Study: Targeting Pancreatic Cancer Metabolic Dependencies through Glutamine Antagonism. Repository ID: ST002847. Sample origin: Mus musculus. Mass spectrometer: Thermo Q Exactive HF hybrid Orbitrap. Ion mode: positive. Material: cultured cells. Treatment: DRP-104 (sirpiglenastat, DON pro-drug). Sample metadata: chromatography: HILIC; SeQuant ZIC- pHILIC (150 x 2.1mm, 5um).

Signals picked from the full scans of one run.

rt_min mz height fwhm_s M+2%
6.79 454.1190 4.3e4 11 -
6.79 220.0769 3.7e4 22 -
6.79 183.0765 3.6e4 10 -
6.79 77.9661 3.5e4 33 -
6.79 120.0330 3.4e4 13 -
6.82 121.8973 1.9e5 11 -
6.82 77.9881 1.9e5 6 -
6.82 107.0493 1.5e5 16 -
6.82 158.0898 1.5e5 16 -
6.82 78.0106 1.5e5 10 -
6.82 77.9996 1.5e5 10 -
6.82 478.1449 1.4e5 20 -
6.82 190.0861 1.3e5 13 -
6.82 121.8518 1.3e5 9 -
6.82 114.0727 1.1e5 17 -
6.82 144.0653 1.0e5 26 -
6.82 78.0227 8.3e4 6 -
6.82 77.9764 7.6e4 12 -
6.82 110.0779 6.7e4 16 -
6.82 212.8287 5.9e4 20 -
6.82 96.0641 5.8e4 117 -
6.82 167.0833 5.2e4 18 -
6.82 212.1265 4.9e4 18 -
6.82 837.6156 4.1e4 37 -
6.82 121.8288 4.0e4 10 -
6.82 821.6433 3.4e4 18 -
6.84 144.0807 2.3e5 16 -
6.84 131.0491 2.2e5 16 -
6.84 121.8768 2.1e5 6 -
6.84 132.0655 2.1e5 19 -
6.84 121.8982 1.7e5 7 -
6.84 137.0746 1.6e5 7 -
6.84 162.0759 1.2e5 25 -
6.84 137.0160 9.4e4 7 -
6.84 754.5332 7.5e4 35 -
6.84 156.0655 7.4e4 19 -
6.84 77.9868 7.1e4 6 -
6.84 121.8927 7.0e4 10 -
6.84 121.8486 5.7e4 21 -
6.84 93.0703 5.3e4 14 -
6.84 121.8825 5.1e4 36 -
6.84 256.2630 4.9e4 38 -
6.84 761.6219 4.5e4 42 -
6.84 315.3000 4.2e4 47 -
6.84 781.5518 4.2e4 21 -
6.84 77.0389 4.0e4 21 -
6.84 725.5550 3.9e4 35 -
6.87 121.8538 1.9e5 14 -
6.87 78.0120 1.7e5 8 -
6.87 152.1074 1.4e5 16 -
6.87 176.1554 8.7e4 16 -
6.87 78.0231 7.4e4 7 -
6.87 294.1540 6.3e4 18 -
6.87 210.0501 6.0e4 20 -
6.87 115.1230 4.8e4 12 -
6.87 212.7696 4.7e4 51 -
6.87 102.0467 4.5e4 16 -
6.87 174.1066 4.2e4 18 -
6.87 166.1636 3.7e4 17 -
6.87 487.6848 3.6e4 26 -
6.87 405.1986 3.3e4 36 -
6.89 121.8744 2.2e5 13 -
6.89 78.0113 1.8e5 6 -
6.89 77.9884 1.8e5 6 -
6.89 119.0353 1.5e5 7 -
6.89 140.0791 1.2e5 17 -
6.89 487.5058 1.1e5 18 -
6.89 98.0780 9.1e4 16 -
6.89 83.0609 8.4e4 56 -
6.89 78.0227 7.5e4 6 -
6.89 121.8874 6.8e4 6 -
6.89 137.0272 5.7e4 16 -
6.89 207.1129 3.8e4 16 -
6.89 77.9825 3.5e4 12 -
6.89 93.7299 3.4e4 15 -
6.92 121.8788 1.8e5 11 -
6.92 136.6663 7.1e4 23 -
6.92 121.9216 6.3e4 25 -
6.92 78.0049 4.6e4 26 -
6.92 330.0588 4.6e4 24 -
6.92 124.9998 4.3e4 18 -
6.92 487.3358 4.0e4 10 -
6.92 798.5388 3.8e4 28 -
6.92 78.0155 3.2e4 23 -
6.94 121.8764 2.3e5 10 -
6.94 121.8557 1.8e5 10 -
6.94 78.0130 1.7e5 5 -
6.94 77.9902 1.4e5 7 -
6.94 78.0022 1.3e5 7 -
6.94 487.5161 1.2e5 15 -
6.94 78.0095 7.9e4 21 -
6.94 136.9870 7.4e4 18 -
6.94 136.6967 5.5e4 17 -
6.94 77.9788 4.8e4 17 -
6.94 208.0636 4.2e4 19 -
6.94 276.1439 4.2e4 31 -
6.94 77.9670 4.0e4 18 -
6.94 72.0450 3.7e4 18 -
6.94 121.8582 3.7e4 33 -
6.96 119.0353 2.2e5 11 -
6.96 121.8995 1.6e5 9 -
6.96 78.0007 1.1e5 18 -
6.96 78.0144 9.8e4 15 -
6.96 78.0248 7.1e4 8 -
6.96 147.9835 7.1e4 66 -
6.96 121.8326 6.0e4 22 -
6.96 137.3959 4.6e4 16 -
6.96 200.2368 3.9e4 19 -
6.96 151.0613 3.3e4 41 -
6.98 295.0653 2.6e5 13 -
6.98 77.9784 6.9e4 24 -
6.98 94.0404 6.5e4 15 -
6.98 311.1475 3.8e4 11 -
7.00 175.0016 2.5e5 18 -
7.00 78.0124 1.6e5 13 -
7.00 121.8545 1.5e5 8 -
7.00 78.0002 1.3e5 7 -
7.00 310.2581 3.3e4 52 -
7.02 110.0351 2.3e5 17 -
7.02 78.0106 1.2e5 6 -
7.02 370.1144 1.2e5 22 -
7.02 178.0723 7.2e4 17 -
7.02 121.8801 5.1e4 10 -
7.02 241.9917 3.6e4 14 -
7.02 160.0246 3.5e4 13 -
7.02 169.0721 3.4e4 18 -
7.02 198.1236 3.2e4 77 -
7.04 139.0499 2.2e5 17 -
7.04 121.8528 1.4e5 12 -
7.04 77.9892 1.3e5 12 -
7.04 136.9881 1.2e5 13 -
7.04 273.0836 1.1e5 14 -
7.04 137.0292 6.3e4 9 -
7.04 137.4263 6.1e4 17 -
7.04 200.0541 5.7e4 17 -
7.04 239.9936 5.5e4 21 -
7.04 120.0658 4.0e4 34 -
7.06 121.8747 1.7e5 9 -
7.06 160.0309 1.2e5 20 -
7.06 137.1041 1.0e5 11 -
7.06 181.0094 5.8e4 15 -
7.06 240.1086 4.5e4 15 -
7.06 130.9665 3.7e4 127 -
7.06 124.0395 3.2e4 25 -
7.08 121.8970 1.2e5 11 -
7.08 300.2889 5.7e4 40 -
7.08 262.1642 4.3e4 16 -
7.10 77.9883 1.1e5 7 -
7.10 77.9773 4.9e4 7 -
7.13 121.8518 1.3e5 6 -
7.13 362.0848 7.0e4 16 -
7.13 142.0861 6.5e4 38 -
7.13 212.0335 3.6e4 25 -
7.13 256.2991 3.5e4 20 -
7.13 289.6399 3.4e4 19 -
7.13 117.1025 3.4e4 8 -
7.13 100.0396 3.3e4 35 -
7.13 228.0976 3.3e4 6 -
7.13 127.0503 3.2e4 12 -
7.15 312.1274 4.0e4 17 -
7.15 137.3960 3.4e4 9 -
7.15 246.1446 3.3e4 14 -
7.17 78.0123 8.3e4 8 -
7.17 128.9536 3.7e4 20 -
7.19 268.1397 1.5e5 12 -
7.19 121.8775 1.2e5 8 -
7.19 86.0606 8.9e4 92 -
7.19 78.0014 8.1e4 9 -
7.19 275.1566 6.6e4 9 -
7.19 212.8285 5.0e4 13 -
7.19 148.0604 3.3e4 15 -
7.23 88.0762 9.9e4 15 -
7.23 217.1073 3.5e4 14 -
7.25 121.8535 1.2e5 15 -
7.25 228.0978 3.5e4 13 -
7.28 174.0760 1.5e5 19 -
7.30 447.1589 5.0e4 47 -
7.30 189.1314 4.8e4 17 -
7.30 210.0955 4.3e4 21 -
7.30 212.0630 3.9e4 10 -
7.30 139.1481 3.7e4 13 -
7.32 121.8749 1.4e5 10 -
7.32 77.9886 1.2e5 6 -
7.32 78.0114 1.1e5 17 -
7.32 121.8977 1.1e5 13 -
7.32 94.0655 9.3e4 18 -
7.32 183.0876 7.0e4 14 -
7.32 252.0483 4.7e4 10 -
7.34 77.9890 1.1e5 12 -
7.34 176.0659 6.0e4 14 -
7.36 136.0757 6.8e4 18 -
7.36 461.1373 5.6e4 24 -
7.36 140.1252 3.4e4 18 -
7.36 422.1825 3.3e4 22 -
7.38 212.0381 2.5e5 17 -
7.38 91.1074 1.5e5 17 -
7.38 212.1491 1.4e5 13 -
7.38 132.0741 1.2e5 18 -
7.38 88.0761 9.7e4 8 -
7.38 81.0453 9.2e4 63 -
